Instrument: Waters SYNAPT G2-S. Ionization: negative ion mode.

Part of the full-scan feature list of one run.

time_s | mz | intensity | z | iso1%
454 | 459.259 | 1.4e3 | - | -
454 | 269.176 | 1.4e3 | - | -
454 | 489.210 | 9.9e2 | - | -
454 | 351.180 | 6.6e2 | - | -
454 | 371.207 | 6.5e2 | - | -
454 | 519.282 | 4.3e2 | - | -
459 | 257.175 | 2.1e3 | - | -
459 | 591.351 | 2.0e3 | - | -
459 | 463.193 | 1.8e3 | - | -
459 | 383.207 | 7.8e2 | - | -
459 | 251.130 | 6.4e2 | - | -
459 | 281.137 | 3.1e2 | - | -
463 | 469.279 | 1.5e3 | - | -
463 | 197.154 | 1.1e3 | - | -
463 | 449.213 | 8.3e2 | - | -
463 | 485.272 | 4.7e2 | - | -
463 | 101.941 | 2.7e2 | - | -
466 | 447.259 | 2.5e3 | - | -
466 | 409.186 | 1.2e3 | - | -
466 | 211.171 | 8.3e2 | - | -
466 | 305.175 | 7.6e2 | - | -
466 | 459.294 | 4.7e2 | - | -
471 | 379.211 | 1.7e3 | - | -
471 | 365.194 | 1.6e3 | - | -
471 | 223.169 | 1.5e3 | - | -
471 | 473.275 | 1.0e3 | - | -
471 | 239.082 | 6.7e2 | - | -
471 | 379.247 | 2.2e2 | - | -
474 | 279.613 | 1.7e3 | 2 | 40
474 | 423.237 | 7.2e2 | - | -
474 | 483.294 | 5.7e2 | - | -
474 | 394.890 | 2.8e2 | - | -
474 | 409.222 | 2.6e2 | - | -
474 | 148.920 | 2.3e2 | - | -
474 | 442.258 | 2.1e2 | - | -
479 | 465.209 | 2.2e3 | - | -
479 | 385.219 | 6.3e2 | - | -
479 | 295.190 | 3.3e2 | - | -
483 | 235.169 | 2.4e3 | - | -
483 | 225.069 | 1.2e3 | - | -
483 | 241.180 | 6.1e2 | - | -
483 | 289.616 | 4.7e2 | - | -
483 | 195.907 | 3.8e2 | - | -
483 | 307.190 | 3.0e2 | - | -
483 | 196.904 | 2.4e2 | - | -
483 | 111.008 | 2.1e2 | - | -
487 | 313.236 | 4.8e2 | - | -
487 | 375.236 | 4.2e2 | - | -
487 | 461.158 | 1.6e2 | - | -
491 | 271.064 | 9.7e2 | - | -
491 | 323.186 | 2.6e2 | - | -
494 | 265.147 | 2.5e3 | - | -
494 | 393.170 | 1.1e3 | 1 | 35
494 | 453.231 | 3.6e2 | - | -
494 | 307.194 | 3.1e2 | - | -
494 | 465.300 | 2.4e2 | - | -
494 | 293.138 | 1.6e2 | - | -
499 | 523.286 | 1.2e3 | - | -
499 | 441.250 | 1.1e3 | - | -
502 | 315.253 | 1.5e3 | - | -
502 | 477.226 | 8.2e2 | - | -
502 | 411.235 | 5.8e2 | - | -
502 | 174.864 | 2.9e2 | - | -
502 | 128.929 | 1.1e2 | - | -
507 | 269.130 | 4.1e2 | - | -
511 | 271.226 | 7.3e2 | - | -
511 | 485.280 | 5.2e2 | - | -
511 | 267.141 | 1.7e2 | - | -
515 | 118.932 | 2.7e2 | - | -
515 | 102.933 | 2.4e2 | - | -
515 | 148.899 | 2.0e2 | - | -
519 | 295.226 | 6.1e2 | - | -
522 | 573.178 | 2.0e3 | 1 | 38
522 | 529.300 | 5.0e2 | - | -
522 | 183.012 | 3.0e2 | - | -
522 | 166.910 | 2.6e2 | - | -
527 | 266.149 | 4.8e2 | - | -
527 | 489.275 | 3.9e2 | - | -
530 | 251.131 | 7.8e2 | - | -
530 | 192.928 | 3.5e2 | - | -
535 | 297.242 | 1.5e3 | - | -
535 | 315.254 | 7.1e2 | - | -
535 | 257.211 | 2.7e2 | - | -
535 | 478.849 | 1.8e2 | - | -
543 | 349.205 | 3.2e2 | - | -
543 | 157.932 | 2.9e2 | - | -
543 | 468.891 | 2.9e2 | - | -
543 | 196.025 | 2.8e2 | - | -
543 | 172.991 | 2.7e2 | - | -
543 | 330.897 | 2.1e2 | - | -
543 | 179.054 | 2.0e2 | - | -
543 | 312.172 | 1.7e2 | - | -
547 | 473.280 | 1.1e3 | 1 | 39
547 | 138.019 | 3.0e2 | - | -
547 | 250.840 | 2.5e2 | - | -
547 | 630.793 | 2.1e2 | - | -
550 | 367.243 | 7.0e2 | - | -
550 | 395.246 | 4.2e2 | - | -
555 | 269.211 | 7.0e2 | - | -
555 | 328.902 | 4.7e2 | - | -
555 | 260.914 | 3.7e2 | - | -
555 | 171.947 | 2.1e2 | - | -
558 | 195.904 | 4.0e2 | - | -
558 | 187.942 | 3.5e2 | - | -
558 | 279.162 | 2.7e2 | - | -
563 | 297.242 | 2.1e3 | - | -
563 | 150.916 | 5.4e2 | - | -
563 | 477.194 | 3.1e2 | - | -
563 | 842.692 | 3.0e2 | - | -
563 | 462.874 | 2.9e2 | - | -
563 | 136.909 | 2.1e2 | - | -
563 | 284.803 | 1.8e2 | - | -
567 | 258.915 | 6.1e2 | - | -
567 | 431.221 | 4.8e2 | - | -
567 | 240.911 | 2.7e2 | - | -
567 | 698.784 | 2.6e2 | - | -
571 | 102.957 | 1.8e3 | - | -
571 | 326.902 | 9.9e2 | - | -
571 | 190.928 | 9.7e2 | - | -
571 | 118.927 | 7.3e2 | - | -
571 | 177.903 | 6.7e2 | - | -
571 | 396.890 | 6.6e2 | - | -
571 | 146.938 | 6.3e2 | - | -
571 | 199.850 | 4.9e2 | - | -
571 | 478.849 | 4.7e2 | - | -
571 | 285.243 | 4.1e2 | - | -
571 | 195.051 | 3.7e2 | - | -
571 | 191.019 | 3.2e2 | - | -
571 | 386.859 | 3.0e2 | - | -
571 | 180.899 | 2.9e2 | - | -
571 | 730.726 | 2.8e2 | - | -
571 | 398.885 | 2.6e2 | - | -
571 | 400.831 | 2.6e2 | - | -
575 | 194.905 | 1.9e3 | - | -
575 | 410.858 | 9.7e2 | - | -
575 | 394.889 | 9.4e2 | - | -
575 | 216.853 | 9.3e2 | - | -
575 | 114.934 | 7.0e2 | - | -
575 | 102.949 | 4.7e2 | - | -
575 | 165.041 | 4.3e2 | - | -
575 | 254.926 | 4.0e2 | - | -
575 | 184.916 | 3.6e2 | - | -
575 | 656.877 | 3.6e2 | - | -
575 | 283.228 | 3.5e2 | - | -
575 | 384.859 | 3.5e2 | - | -
575 | 212.001 | 3.4e2 | - | -
575 | 416.799 | 3.3e2 | - | -
575 | 217.853 | 2.9e2 | - | -
575 | 578.865 | 2.8e2 | - | -
575 | 808.827 | 2.7e2 | - | -
575 | 183.014 | 2.7e2 | - | -
575 | 690.751 | 1.5e2 | - | -
578 | 256.846 | 6.8e2 | - | -
578 | 332.844 | 4.0e2 | - | -
578 | 528.848 | 3.8e2 | - | -
578 | 294.829 | 3.4e2 | - | -
578 | 321.209 | 3.0e2 | - | -
578 | 392.876 | 2.9e2 | - | -
578 | 249.962 | 2.9e2 | - | -
578 | 846.714 | 2.8e2 | - | -
578 | 341.201 | 2.7e2 | - | -
578 | 316.873 | 2.6e2 | - | -
578 | 788.767 | 2.5e2 | - | -
578 | 544.820 | 2.2e2 | - | -
578 | 280.988 | 2.1e2 | - | -
578 | 334.922 | 1.8e2 | - | -
583 | 274.884 | 1.8e3 | - | -
583 | 117.928 | 1.6e3 | - | -
583 | 426.831 | 6.3e2 | - | -
583 | 478.845 | 4.9e2 | - | -
583 | 746.784 | 3.9e2 | - | -
583 | 296.888 | 3.8e2 | - | -
583 | 179.055 | 3.7e2 | - | -
583 | 610.804 | 3.5e2 | - | -
583 | 266.852 | 3.5e2 | - | -
583 | 698.776 | 3.4e2 | - | -
583 | 187.097 | 3.4e2 | - | -
583 | 834.753 | 2.9e2 | - | -
583 | 243.062 | 2.9e2 | - | -
583 | 831.648 | 2.7e2 | - | -
583 | 138.910 | 2.5e2 | - | -
583 | 338.758 | 2.3e2 | - | -
583 | 300.810 | 2.1e2 | - | -
587 | 178.051 | 1.5e3 | - | -
587 | 442.892 | 5.3e2 | - | -
587 | 432.192 | 5.1e2 | - | -
587 | 546.833 | 5.0e2 | - | -
587 | 630.793 | 4.9e2 | - | -
587 | 714.753 | 4.7e2 | - | -
587 | 246.038 | 4.6e2 | - | -
587 | 798.715 | 3.9e2 | - | -
587 | 176.894 | 3.6e2 | - | -
587 | 348.815 | 3.3e2 | - | -
587 | 746.710 | 2.7e2 | - | -
587 | 322.913 | 2.4e2 | - | -
587 | 468.816 | 2.3e2 | - | -
587 | 822.716 | 1.8e2 | - | -
591 | 484.866 | 8.7e2 | - | -
591 | 552.847 | 7.4e2 | - | -
591 | 240.928 | 6.7e2 | - | -
